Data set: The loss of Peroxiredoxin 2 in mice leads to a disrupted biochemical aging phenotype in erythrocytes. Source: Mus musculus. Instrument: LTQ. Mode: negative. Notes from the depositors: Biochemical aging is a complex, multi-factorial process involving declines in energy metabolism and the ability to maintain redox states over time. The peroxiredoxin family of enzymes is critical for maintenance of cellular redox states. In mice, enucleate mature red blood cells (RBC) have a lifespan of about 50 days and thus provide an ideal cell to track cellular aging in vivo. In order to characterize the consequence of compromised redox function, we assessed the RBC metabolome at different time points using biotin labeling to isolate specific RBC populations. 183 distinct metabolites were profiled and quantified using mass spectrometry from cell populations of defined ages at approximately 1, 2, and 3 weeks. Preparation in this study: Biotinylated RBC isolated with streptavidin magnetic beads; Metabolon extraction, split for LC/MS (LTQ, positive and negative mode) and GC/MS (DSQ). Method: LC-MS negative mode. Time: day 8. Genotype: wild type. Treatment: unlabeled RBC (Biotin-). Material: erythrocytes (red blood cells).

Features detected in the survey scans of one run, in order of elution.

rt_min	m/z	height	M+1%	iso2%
0.10	316.0	1.3e3	-	-
0.12	244.4	1.4e3	-	-
0.16	350.9	1.2e3	-	-
0.19	326.3	1.1e3	-	-
0.20	111.3	4.0e3	-	-
0.22	316.4	2.0e3	-	-
0.23	272.7	1.4e3	-	-
0.26	226.2	1.3e3	-	-
0.28	316.7	2.0e3	-	-
0.29	244.4	1.4e3	-	-
0.33	339.1	1.2e3	-	-
0.34	267.2	1.5e3	-	-
0.34	274.9	1.4e3	-	-
0.34	268.5	1.1e3	-	-
0.35	338.4	2.6e3	-	-
0.37	373.0	1.3e3	-	-
0.39	111.3	3.2e3	-	-
0.39	120.3	2.8e3	-	-
0.39	337.4	1.1e3	-	-
0.41	257.2	1.7e3	-	-
0.43	300.4	1.6e3	-	-
0.47	338.0	1.8e3	-	-
0.48	272.7	1.4e3	-	-
0.48	329.2	1.2e3	-	-
0.50	258.3	1.1e3	-	-
0.54	342.7	3.2e3	-	-
0.54	553.0	1.7e3	-	-
0.55	324.9	2.2e3	-	-
0.55	287.0	1.4e3	-	-
0.55	365.9	1.3e3	-	-
0.55	805.2	3.4e3	23	9
0.55	796.4	2.9e3	-	-
0.55	946.8	1.1e3	-	-
0.56	206.3	1.4e3	-	-
0.56	220.2	1.2e3	-	-
0.57	309.0	2.9e3	-	-
0.57	154.1	2.9e3	-	-
0.57	604.8	1.9e3	-	-
0.58	173.1	1.5e4	-	-
0.58	450.7	1.0e4	27	-
0.58	422.1	6.8e3	12	11
0.58	456.8	4.6e3	14	-
0.58	376.7	3.8e3	10	-
0.58	483.0	3.3e3	-	-
0.58	120.3	2.7e3	-	-
0.58	370.9	2.3e3	-	-
0.58	432.9	1.9e3	-	-
0.58	554.9	1.4e3	-	-
0.58	299.1	1.1e3	-	-
0.58	522.0	3.5e3	-	-
0.58	274.3	2.3e3	-	-
0.58	579.1	1.8e3	-	-
0.58	404.1	1.3e3	26	-
0.59	338.1	7.8e3	-	-
0.59	275.1	5.7e3	-	-
0.59	524.9	2.3e3	-	-
0.59	285.2	1.3e3	-	-
0.60	176.4	8.3e3	-	-
0.60	261.2	5.4e3	21	-
0.60	478.4	3.3e3	-	-
0.60	446.7	2.7e3	-	-
0.60	758.5	1.1e3	-	-
0.60	134.1	1.3e4	-	-
0.60	386.7	1.0e4	-	-
0.60	451.6	7.6e3	-	-
0.60	558.6	5.3e3	-	-
0.60	380.8	5.2e3	-	-
0.60	561.9	4.0e3	-	-
0.60	533.7	2.6e3	35	-
0.60	220.9	2.3e3	-	-
0.60	540.6	1.9e3	44	12
0.60	372.9	1.8e3	-	-
0.60	581.1	1.8e3	-	-
0.60	599.8	1.6e3	-	-
0.60	667.9	1.5e3	-	-
0.60	583.2	1.5e3	-	-
0.60	637.8	1.3e3	-	-
0.60	620.4	1.1e3	-	-
0.61	552.5	1.5e4	-	-
0.61	484.7	1.1e4	-	-
0.61	392.7	8.6e3	-	-
0.61	650.5	8.5e3	-	-
0.61	490.5	6.9e3	-	-
0.61	782.1	4.0e3	-	-
0.61	692.9	2.2e3	-	-
0.61	742.0	2.2e3	-	-
0.61	680.5	2.0e3	-	-
0.61	656.8	1.7e3	-	-
0.61	978.2	1.6e3	-	-
0.61	580.2	1.4e3	-	-
0.61	443.1	1.2e3	-	-
0.61	827.7	1.1e3	-	-
0.61	592.0	1.1e3	-	-
0.62	585.8	1.1e4	-	-
0.62	562.6	8.3e3	-	-
0.62	701.5	8.0e3	-	-
0.62	500.7	3.1e3	-	-
0.62	839.9	2.8e3	-	-
0.62	748.6	2.0e3	-	-
0.62	311.7	1.1e3	-	-
